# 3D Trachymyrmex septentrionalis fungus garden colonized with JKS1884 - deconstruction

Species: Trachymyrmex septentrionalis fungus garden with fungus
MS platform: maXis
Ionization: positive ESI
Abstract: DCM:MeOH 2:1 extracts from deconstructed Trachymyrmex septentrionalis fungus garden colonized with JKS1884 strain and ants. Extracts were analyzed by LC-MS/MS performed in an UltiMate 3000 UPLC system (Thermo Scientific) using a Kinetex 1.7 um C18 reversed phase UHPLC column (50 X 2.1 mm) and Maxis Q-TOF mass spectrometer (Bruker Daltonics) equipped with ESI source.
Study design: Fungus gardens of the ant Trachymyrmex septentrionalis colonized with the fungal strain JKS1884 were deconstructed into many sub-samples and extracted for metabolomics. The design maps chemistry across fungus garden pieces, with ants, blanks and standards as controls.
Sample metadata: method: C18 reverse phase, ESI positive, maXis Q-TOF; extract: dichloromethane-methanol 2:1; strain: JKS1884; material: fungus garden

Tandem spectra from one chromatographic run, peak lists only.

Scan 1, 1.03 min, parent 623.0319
393.9698 20
413.9758 13
415.9726 12
455.9856 16
475.9930 19
477.9887 36
540.0057 100
541.0059 11
558.0154 33
623.0318 100

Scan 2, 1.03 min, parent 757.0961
136.0712 16
441.1500 3
549.0214 4
566.8102 4
643.3004 3
644.0106 100
645.0145 24
646.0068 4
715.9686 3
731.9465 3

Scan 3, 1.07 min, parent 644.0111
455.9837 17
459.9836 8
518.0063 9
539.9980 9
582.0140 15
583.0104 9
602.0193 53
603.0286 22
604.0138 9
644.0054 100

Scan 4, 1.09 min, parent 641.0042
352.9341 4
416.0942 4
479.9846 6
517.9863 5
562.0013 8
582.0286 8
602.0245 100
603.0224 21
619.9603 7
641.0090 5

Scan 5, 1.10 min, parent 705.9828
518.0090 9
582.0127 21
601.9673 7
602.0201 49
622.0259 21
644.0095 100
645.0203 11
657.9688 8
685.9773 11
705.9737 58

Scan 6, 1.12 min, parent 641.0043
277.1355 5
419.1286 5
455.9815 7
540.0145 8
562.0143 5
582.0159 14
602.0296 100
603.0352 23
637.9672 6
641.0053 12

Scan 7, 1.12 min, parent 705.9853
208.0088 8
582.0167 37
602.0209 47
622.0444 11
644.0133 100
645.0204 13
646.0186 9
677.9719 13
685.9832 23
705.9824 82

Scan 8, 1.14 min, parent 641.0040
310.9890 7
458.8994 4
518.0118 7
519.9800 4
521.9998 4
538.0076 7
539.9953 9
562.0166 6
602.0221 100
603.0267 29

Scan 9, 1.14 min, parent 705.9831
279.0276 7
455.9856 9
517.9965 9
582.0214 14
602.0216 46
622.0311 16
644.0076 100
645.0180 17
657.9619 7
705.9792 80

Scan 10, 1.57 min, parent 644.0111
393.9619 6
520.0020 8
521.9933 6
538.0156 11
582.0208 14
602.0252 92
603.0240 22
637.9761 12
639.9791 6
644.0119 100

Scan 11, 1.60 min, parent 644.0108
393.9635 7
397.9411 6
518.0064 7
562.0129 7
582.0223 13
602.0225 93
603.0237 12
621.9659 6
639.9750 10
644.0101 100

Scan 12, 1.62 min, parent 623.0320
393.9706 22
413.9772 14
415.9724 12
455.9864 20
475.9935 23
477.9891 36
540.0060 100
541.0089 12
558.0160 34
623.0316 93

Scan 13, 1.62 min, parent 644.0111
455.9871 18
518.0272 11
520.0029 11
538.0276 9
540.0139 10
582.0084 17
601.9448 9
602.0207 97
603.0350 16
644.0099 100

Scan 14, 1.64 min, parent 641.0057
320.9879 3
518.0054 5
540.0186 3
582.0120 11
602.0241 100
603.0328 20
619.9576 3
622.0302 4
637.9672 3
641.0010 16

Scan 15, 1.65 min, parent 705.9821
517.9976 8
582.0148 10
602.0184 45
603.0141 6
622.0421 8
644.0123 100
645.0114 13
659.9733 6
686.0001 15
705.9745 75

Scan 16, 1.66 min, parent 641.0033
371.0956 4
518.0140 5
540.0043 6
582.0055 11
583.0334 4
601.9534 4
602.0210 100
603.0291 14
638.9812 5
641.0114 6

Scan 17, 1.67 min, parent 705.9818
228.0043 6
250.0122 6
561.9969 6
582.0174 10
602.0215 44
603.0286 8
644.0116 100
645.0153 23
685.9761 12
705.9820 84

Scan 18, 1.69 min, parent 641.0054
338.0103 5
518.0045 9
521.9952 5
537.9995 5
540.0026 6
582.0324 5
602.0265 100
603.0065 9
603.0369 8
638.0020 7

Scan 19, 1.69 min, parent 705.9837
582.0123 11
601.9453 13
602.0208 73
603.0275 11
622.0243 13
637.9728 11
644.0102 100
645.0036 10
685.9970 11
705.9833 70

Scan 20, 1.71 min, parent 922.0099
155.9929 7
239.9737 5
254.0728 6
256.9231 8
293.0966 5
294.0057 5
299.0783 6
622.0277 9
789.9835 6
922.0166 100

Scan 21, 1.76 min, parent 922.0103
164.0210 6
175.0223 5
221.0148 5
301.2077 14
416.2475 5
481.8335 5
587.9252 6
622.0323 10
758.1713 5
922.0115 100

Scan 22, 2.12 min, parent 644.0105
125.9916 9
248.9788 9
414.9634 8
540.0071 10
562.0081 9
582.0180 33
602.0247 96
603.0244 16
604.0209 10
644.0153 100

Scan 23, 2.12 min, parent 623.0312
393.9701 21
413.9773 11
415.9720 13
455.9870 17
475.9929 20
477.9886 36
540.0054 96
541.0098 11
558.0159 31
623.0322 100

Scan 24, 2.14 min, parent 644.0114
375.9682 6
455.9746 7
538.0143 9
562.0217 11
582.0143 12
602.0201 100
603.0204 21
637.9615 8
639.9636 17
644.0153 65

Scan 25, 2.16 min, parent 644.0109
355.0112 9
393.9724 12
540.0221 10
562.0107 9
582.0237 19
599.9723 9
602.0239 97
603.0301 27
640.9990 9
644.0135 100

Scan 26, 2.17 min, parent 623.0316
331.9529 12
393.9704 20
413.9757 12
415.9727 14
455.9878 18
475.9935 21
477.9896 37
540.0057 97
558.0171 33
623.0321 100

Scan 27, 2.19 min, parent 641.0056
455.9856 6
518.0023 8
540.0118 4
582.0240 8
601.9617 6
602.0224 100
602.9727 5
603.0206 11
637.9699 5
641.0103 7

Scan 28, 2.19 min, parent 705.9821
261.1028 5
300.0517 5
582.0121 14
602.0278 44
622.0279 14
643.9298 10
644.0136 100
645.0121 19
685.9773 16
705.9771 62

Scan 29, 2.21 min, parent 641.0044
248.9847 3
455.9808 8
477.9894 6
518.0068 9
562.0135 6
582.0269 10
602.0224 100
603.0303 13
637.9670 4
641.0043 7

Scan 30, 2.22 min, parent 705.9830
116.0703 6
173.0951 7
455.9833 6
582.0148 9
602.0225 62
603.0212 13
644.0125 100
645.0094 11
646.0210 12
705.9846 37

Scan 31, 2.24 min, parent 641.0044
274.0793 3
294.9099 4
518.0015 4
519.9952 5
542.0056 6
601.9611 5
602.0239 100
603.0196 14
604.0369 6
641.0084 14

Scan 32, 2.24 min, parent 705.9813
102.9712 9
291.1133 6
518.0068 7
582.0164 20
602.0255 41
622.0323 14
644.0162 100
645.0125 6
685.9603 13
705.9786 46

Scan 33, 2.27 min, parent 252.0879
132.0471 4
137.0213 4
163.0252 4
166.0504 10
178.0488 100
179.0554 9
193.0755 4
206.0813 29
234.0780 11
247.0888 4

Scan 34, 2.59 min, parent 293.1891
102.0929 41
123.1183 18
124.1227 4
145.0504 16
184.1722 4
193.1405 5
202.1072 100
203.1069 10
228.1263 5
284.1821 2

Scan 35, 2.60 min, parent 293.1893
102.0936 21
103.0950 4
123.1173 21
128.1072 5
145.0498 21
193.1369 7
202.1077 100
203.1105 15
228.1240 4
275.1644 3

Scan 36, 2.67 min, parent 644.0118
178.0589 9
345.1142 10
363.1788 8
379.0893 8
455.9956 12
562.0223 11
582.0142 19
602.0249 100
603.0325 18
644.0161 76

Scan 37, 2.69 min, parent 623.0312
393.9696 25
413.9766 15
415.9717 15
455.9860 22
475.9925 25
477.9881 41
540.0059 100
541.0076 14
558.0164 38
623.0314 92

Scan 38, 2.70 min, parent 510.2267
111.0574 6
127.0309 9
203.0687 12
221.0801 22
245.1167 9
246.1234 8
389.1519 8
407.1632 19
466.2362 100
467.2406 25

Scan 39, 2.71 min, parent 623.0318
331.9545 12
393.9711 23
413.9766 15
415.9731 14
455.9873 20
475.9943 24
477.9897 37
540.0054 97
558.0162 35
623.0306 100

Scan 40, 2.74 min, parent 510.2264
111.0548 11
127.0336 10
145.0443 8
203.0699 8
221.0820 29
245.1189 13
389.1514 13
407.1608 23
466.2361 100
467.2382 24

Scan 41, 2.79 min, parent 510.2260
111.0569 10
203.0669 12
217.1179 8
221.0815 31
245.1179 17
263.1292 15
293.1756 14
407.1602 16
466.2362 100
467.2368 21

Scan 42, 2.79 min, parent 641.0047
232.0168 7
293.1734 10
478.0007 7
498.7098 12
518.0185 9
540.0199 7
602.0231 100
603.0302 11
631.0076 7
640.9997 16

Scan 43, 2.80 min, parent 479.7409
113.0606 100
114.0603 14
131.0826 24
188.1029 36
200.0944 10
226.1200 10
243.1349 16
275.1331 26
353.1009 22
355.1956 13

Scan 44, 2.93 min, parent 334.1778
120.0579 100
121.0639 7
122.0554 38
123.1168 23
146.0705 5
178.0483 7
192.0650 9
205.0589 3
222.0394 7
232.1092 4

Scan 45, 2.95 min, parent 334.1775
120.0581 100
120.0800 5
122.0533 11
123.1196 24
165.0120 7
166.0497 5
173.1307 8
178.0467 7
202.1066 5
220.0978 17

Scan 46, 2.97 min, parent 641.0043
213.1237 7
221.1932 7
260.1154 7
366.1390 7
517.1653 8
582.0181 13
602.0219 100
603.0198 11
622.0184 9
641.0038 23

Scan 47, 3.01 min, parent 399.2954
104.1082 11
114.0929 6
171.1511 6
183.1473 6
199.1424 3
201.1601 100
202.1616 12
208.0622 18
218.0471 4
221.0766 2

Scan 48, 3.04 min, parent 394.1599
110.0268 14
166.0502 40
178.0518 8
192.0654 71
193.0651 13
218.0454 100
235.0694 24
263.0637 8
331.1187 16
392.2174 8

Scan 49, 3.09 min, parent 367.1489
151.0413 4
163.0424 3
178.0536 10
190.0491 17
191.0485 3
202.1067 3
208.0607 100
209.0655 7
218.0431 11
236.0539 4

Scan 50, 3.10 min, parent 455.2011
119.0367 5
120.0822 5
132.0812 60
133.0859 4
178.0857 98
179.0894 9
250.1078 7
278.1006 20
296.1125 100
297.1142 11

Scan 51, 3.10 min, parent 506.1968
95.0494 23
113.0616 100
158.9964 10
257.1055 12
336.1184 11
351.1340 10
364.0749 9
366.0561 12
377.0880 22
423.1105 11

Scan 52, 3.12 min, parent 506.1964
95.0530 10
113.0600 100
114.0668 10
185.0995 10
321.1331 20
351.0660 7
377.0926 7
393.1003 8
450.1069 7
464.1320 8

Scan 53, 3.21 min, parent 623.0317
331.9521 12
393.9699 21
413.9759 14
415.9703 14
455.9870 22
475.9931 23
477.9886 37
540.0056 100
558.0162 33
623.0323 90

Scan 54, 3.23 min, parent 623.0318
331.9531 13
393.9706 25
413.9766 15
415.9720 15
455.9872 21
475.9941 22
477.9888 40
540.0060 99
558.0164 36
623.0323 100

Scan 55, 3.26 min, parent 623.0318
331.9530 12
393.9697 23
413.9757 14
415.9719 13
455.9868 20
475.9925 22
477.9895 39
540.0060 99
558.0162 34
623.0327 100

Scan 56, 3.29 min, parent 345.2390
114.1289 100
120.0809 22
175.1202 31
185.1029 15
203.0726 14
217.1219 13
221.0795 19
233.1659 39
261.1625 23
288.2001 15

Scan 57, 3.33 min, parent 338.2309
100.1138 100
120.0818 34
175.1185 45
178.0487 17
185.1045 25
233.1639 60
234.1125 29
261.1573 16
271.1755 15
288.2024 30

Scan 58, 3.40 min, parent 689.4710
114.1287 46
175.1191 11
261.1956 8
288.2039 9
289.1909 20
402.2728 34
403.2776 8
515.3597 26
516.3563 8
689.4702 100

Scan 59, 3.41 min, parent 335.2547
100.1136 36
101.1165 3
114.1290 100
115.1322 9
156.1027 5
175.1189 23
185.1039 12
199.1801 19
227.1745 7
302.2178 8

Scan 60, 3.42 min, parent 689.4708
114.1284 46
115.1316 6
175.1166 10
185.1042 5
261.1957 11
289.1914 18
402.2742 25
403.2726 7
515.3591 18
689.4713 100

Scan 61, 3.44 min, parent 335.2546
100.1139 41
114.1282 100
115.1319 8
156.1038 4
175.1186 15
185.1038 14
199.1808 23
227.1737 7
285.1909 6
302.2184 13

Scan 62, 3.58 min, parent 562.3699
100.1113 13
114.1294 13
185.1025 13
233.1596 17
234.1121 100
235.1058 15
268.1002 26
280.1225 20
281.1435 12
562.3712 33

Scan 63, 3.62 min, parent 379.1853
120.0828 3
166.0532 12
178.0491 14
204.0625 3
220.0630 8
220.0968 100
221.1000 11
222.0764 4
234.1129 18
235.1188 3

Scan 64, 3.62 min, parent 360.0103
100.1139 37
114.1279 31
120.0837 15
128.1454 100
175.1215 22
233.1655 26
261.1638 10
274.1042 8
280.0637 10
343.0837 9

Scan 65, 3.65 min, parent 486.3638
118.1238 12
171.1486 50
199.1453 100
200.1494 12
202.1038 7
256.1672 68
257.1679 8
267.2012 8
288.2169 7
341.2513 9

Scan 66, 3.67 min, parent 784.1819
126.0226 8
185.0979 100
186.1008 8
187.0948 5
555.0902 5
556.0972 6
740.1885 59
741.1921 30
742.1889 12
784.1905 14

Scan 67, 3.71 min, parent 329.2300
123.1167 6
145.0512 12
161.0951 6
202.1082 23
209.1329 6
216.1301 9
231.1066 7
245.1492 6
254.0967 7
329.2290 100

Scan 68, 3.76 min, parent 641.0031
95.0888 9
227.1685 8
312.0876 12
359.1241 13
582.0104 9
602.0218 100
603.0261 28
622.0164 10
639.2550 18
641.0005 13

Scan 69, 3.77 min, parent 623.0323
393.9709 25
413.9748 15
415.9718 14
455.9869 20
475.9938 23
477.9895 38
540.0064 100
541.0087 11
558.0164 35
623.0328 94

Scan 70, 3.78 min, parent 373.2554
145.0522 6
202.1099 12
212.1058 4
254.9211 4
255.0653 4
255.0889 4
257.1216 4
258.1694 4
311.1773 4
373.2540 100

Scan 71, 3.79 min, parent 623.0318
393.9706 21
413.9763 13
415.9720 15
455.9871 20
475.9928 21
477.9886 42
540.0061 98
541.0082 12
558.0162 33
623.0317 100

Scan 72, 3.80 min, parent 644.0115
114.1280 100
213.1208 32
289.1927 45
303.1187 11
402.2731 83
515.3618 52
516.3696 12
602.0251 36
603.0280 25
644.0136 28

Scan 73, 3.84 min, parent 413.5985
126.0238 11
185.0983 100
186.1026 18
229.0888 10
258.0527 8
284.0327 8
295.0631 6
300.0638 7
302.0995 14
303.0968 7

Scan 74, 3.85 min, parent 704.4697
100.1152 8
114.1287 81
261.1971 20
289.1910 53
290.1941 7
303.1992 10
402.2744 100
403.2768 22
529.3741 74
530.3746 18

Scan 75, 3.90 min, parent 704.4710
114.1289 68
115.1323 10
224.1657 10
261.1966 12
289.1891 40
290.1939 13
402.2729 100
403.2799 19
529.3737 76
530.3782 18

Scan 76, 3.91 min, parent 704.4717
114.1289 100
261.1951 26
289.1905 42
303.2025 12
371.2295 11
402.2743 71
403.2773 14
529.3751 56
530.3823 18
644.0190 14

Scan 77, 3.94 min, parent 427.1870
166.0507 4
178.0506 48
179.0508 6
192.0678 20
202.1087 11
234.1131 100
235.1145 14
266.0811 47
267.0815 14
284.1906 4

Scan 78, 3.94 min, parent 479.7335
110.0760 26
114.0926 29
157.0787 27
159.1131 100
269.1078 25
304.1429 23
327.1170 19
332.1401 38
433.2503 26
451.2526 32

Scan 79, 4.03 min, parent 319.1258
143.0984 10
146.0599 12
173.1363 11
175.1119 100
176.1163 12
178.0519 8
185.1344 8
200.1125 8
202.1220 9
215.0471 9

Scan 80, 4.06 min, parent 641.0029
213.1216 16
268.0973 28
279.1667 22
295.1836 20
363.1542 20
427.1873 18
510.2235 41
511.2224 19
602.0264 100
603.0338 22

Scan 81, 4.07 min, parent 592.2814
100.1137 13
114.1288 100
115.1330 8
128.1462 8
175.1198 10
302.2190 5
388.2589 19
562.3718 38
563.3763 7
592.2834 7

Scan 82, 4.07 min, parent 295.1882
118.0652 22
120.0807 20
173.1001 14
187.1428 15
202.0702 16
202.1077 17
234.0814 13
237.1383 22
265.1312 21
295.1895 100

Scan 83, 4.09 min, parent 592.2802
100.1143 16
114.1290 100
115.1345 6
175.1195 7
217.0707 9
261.1625 5
388.2564 15
389.2627 5
562.3712 22
563.3809 8

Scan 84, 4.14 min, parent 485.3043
114.1284 100
115.1325 8
175.1193 16
185.1031 10
221.0810 29
233.1670 11
245.1125 9
374.2411 18
375.2502 9
455.2488 9

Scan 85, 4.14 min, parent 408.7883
100.1157 21
114.1280 100
120.0799 12
161.1360 7
185.1129 7
234.1698 10
261.1635 9
288.2019 6
388.2656 7
392.2458 6

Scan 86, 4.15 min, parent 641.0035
114.1294 16
227.1087 9
245.0927 9
333.0636 9
540.0079 9
602.0215 85
603.0243 9
622.0252 11
638.2962 100
639.2981 56

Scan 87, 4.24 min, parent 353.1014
100.1140 6
114.1279 11
223.0741 34
224.0787 8
237.0842 5
251.0685 35
252.0728 5
279.0652 100
280.0685 22
353.0969 8

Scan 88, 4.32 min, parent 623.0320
393.9704 23
413.9770 15
415.9721 14
455.9862 21
475.9926 22
477.9889 39
540.0060 100
541.0084 11
558.0158 38
623.0322 99

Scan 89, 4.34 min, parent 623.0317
393.9695 20
413.9766 14
415.9726 13
455.9862 17
475.9944 21
477.9887 37
540.0059 96
541.0081 12
558.0182 33
623.0325 100

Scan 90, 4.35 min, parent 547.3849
100.1148 10
110.0734 6
114.1287 100
115.1336 9
261.1949 5
289.1872 12
290.1943 4
304.1406 4
402.2759 8
403.2814 4

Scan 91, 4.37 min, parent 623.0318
393.9702 23
413.9759 14
415.9728 13
455.9876 18
475.9927 20
477.9892 38
540.0052 100
541.0090 12
558.0163 33
623.0315 100

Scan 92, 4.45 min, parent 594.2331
175.0744 10
203.0699 26
217.1251 13
221.0818 81
222.0835 10
245.1163 28
263.1285 20
264.1292 8
268.0961 100
269.0990 13

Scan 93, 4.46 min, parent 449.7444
114.1298 12
130.0652 12
157.0741 25
159.1137 61
188.0674 26
215.1758 13
270.1591 100
271.1638 17
298.1525 29
412.2370 15

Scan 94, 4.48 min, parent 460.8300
118.1250 12
183.1492 47
185.1629 33
211.1453 100
213.1599 26
215.1764 69
298.2163 9
324.2260 74
325.2294 19
409.2777 17

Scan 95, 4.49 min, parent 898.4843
270.1577 28
271.1627 25
298.1541 67
302.1477 87
303.1504 25
411.2384 100
486.2146 26
712.3813 92
713.3894 52
898.4904 26

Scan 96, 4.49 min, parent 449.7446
159.0947 19
159.1138 69
205.0962 11
270.1622 100
298.1541 29
344.1436 13
353.1484 42
397.2148 11
411.2404 34
448.1412 15

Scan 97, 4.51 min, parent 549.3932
100.1136 10
114.1286 100
215.1754 16
216.1703 6
237.1305 6
275.1228 6
388.2604 11
389.2709 5
493.9988 6
547.3310 7

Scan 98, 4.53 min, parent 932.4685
302.1490 63
304.1455 18
332.1389 73
445.2199 100
478.2398 83
479.2441 19
746.3688 66
747.3721 43
748.3668 24
932.4778 24

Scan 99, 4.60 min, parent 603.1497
258.0536 42
302.0774 74
303.0807 7
515.0970 14
541.1160 13
559.1260 34
560.1278 10
585.1469 8
601.2640 13
603.1478 100

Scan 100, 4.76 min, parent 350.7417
115.0881 100
120.0800 51
185.1625 38
199.1814 54
202.1058 26
213.1588 35
227.1722 28
233.1617 55
262.1556 99
287.2101 32

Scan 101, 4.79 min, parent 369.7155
137.1313 64
175.0839 50
187.0564 81
193.0626 52
213.1581 67
251.1670 57
267.1709 62
321.1323 54
353.2367 78
361.1995 100

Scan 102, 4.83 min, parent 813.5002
114.1284 100
115.1318 17
221.0790 17
281.1371 13
289.1903 34
402.2749 48
412.2316 15
515.3576 26
525.3165 15
813.5000 27

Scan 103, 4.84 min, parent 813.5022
114.1291 100
142.0858 11
221.0798 18
281.1412 10
289.1914 30
402.2757 41
412.2315 14
515.3546 20
525.3209 10
813.4969 17

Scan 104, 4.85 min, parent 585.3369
123.1189 20
159.0661 19
176.0923 7
202.1100 8
216.1234 100
217.1277 9
324.2146 6
331.1928 5
371.2158 9
558.0161 14

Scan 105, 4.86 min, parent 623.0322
331.9526 12
393.9703 22
413.9766 15
415.9720 14
455.9875 20
475.9931 24
477.9889 41
540.0057 100
558.0166 33
623.0323 91

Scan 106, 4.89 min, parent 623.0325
393.9703 22
413.9767 14
415.9720 13
455.9879 20
475.9935 22
477.9893 40
540.0054 100
541.0096 11
558.0167 34
623.0309 92

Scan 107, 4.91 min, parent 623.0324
331.9521 12
393.9707 21
413.9752 13
415.9729 13
455.9872 20
475.9930 22
477.9887 39
540.0052 100
558.0162 30
623.0321 91

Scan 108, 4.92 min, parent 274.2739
102.0901 7
106.0887 8
145.0692 5
175.0397 5
181.0514 4
199.1135 4
230.2524 4
256.2630 18
257.2648 9
274.2722 100

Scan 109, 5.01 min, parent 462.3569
102.0909 13
109.1034 9
121.1010 10
184.1736 16
219.1750 51
220.1800 9
266.1769 42
362.2672 100
363.2713 29
462.3553 73

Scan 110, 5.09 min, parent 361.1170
123.1148 3
145.0453 4
202.1075 10
234.0710 3
258.0570 6
337.2077 5
343.1093 100
344.1134 21
345.1074 34
346.1039 3

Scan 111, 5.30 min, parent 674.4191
142.0198 3
143.0269 1
186.0685 6
187.0719 1
201.0936 19
202.1010 3
245.0827 100
246.0873 16
247.0810 4
437.1883 1

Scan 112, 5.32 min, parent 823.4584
128.0735 9
257.1123 100
258.1188 19
259.0943 10
342.1984 19
369.2111 31
370.1985 66
371.1969 23
371.2299 8
455.2466 45

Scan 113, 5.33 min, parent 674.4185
186.0693 14
201.0930 20
214.1536 4
245.0839 100
246.0891 15
247.0807 9
271.1376 7
369.1975 5
437.1935 6
541.1804 4

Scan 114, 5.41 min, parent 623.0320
393.9697 21
413.9751 14
415.9716 15
455.9870 19
475.9934 20
477.9890 37
540.0056 100
541.0092 13
558.0163 30
623.0323 90

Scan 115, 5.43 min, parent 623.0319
393.9714 22
413.9752 15
415.9720 15
455.9869 23
475.9920 23
477.9898 41
540.0059 99
541.0085 13
558.0159 36
623.0322 100

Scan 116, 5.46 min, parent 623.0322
331.9526 11
393.9690 22
413.9754 14
415.9700 12
455.9858 21
475.9926 20
477.9893 37
540.0054 100
558.0154 32
623.0323 88

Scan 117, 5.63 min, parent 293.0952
95.0879 23
107.0513 18
147.0429 20
148.0780 20
160.0746 17
189.1028 27
217.0991 59
218.1047 100
246.0991 18
276.2635 16

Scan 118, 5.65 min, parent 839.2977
141.1025 9
169.0947 23
240.0971 13
271.1294 21
282.1801 10
337.1525 16
369.1582 10
384.2094 12
431.1427 100
432.1439 33
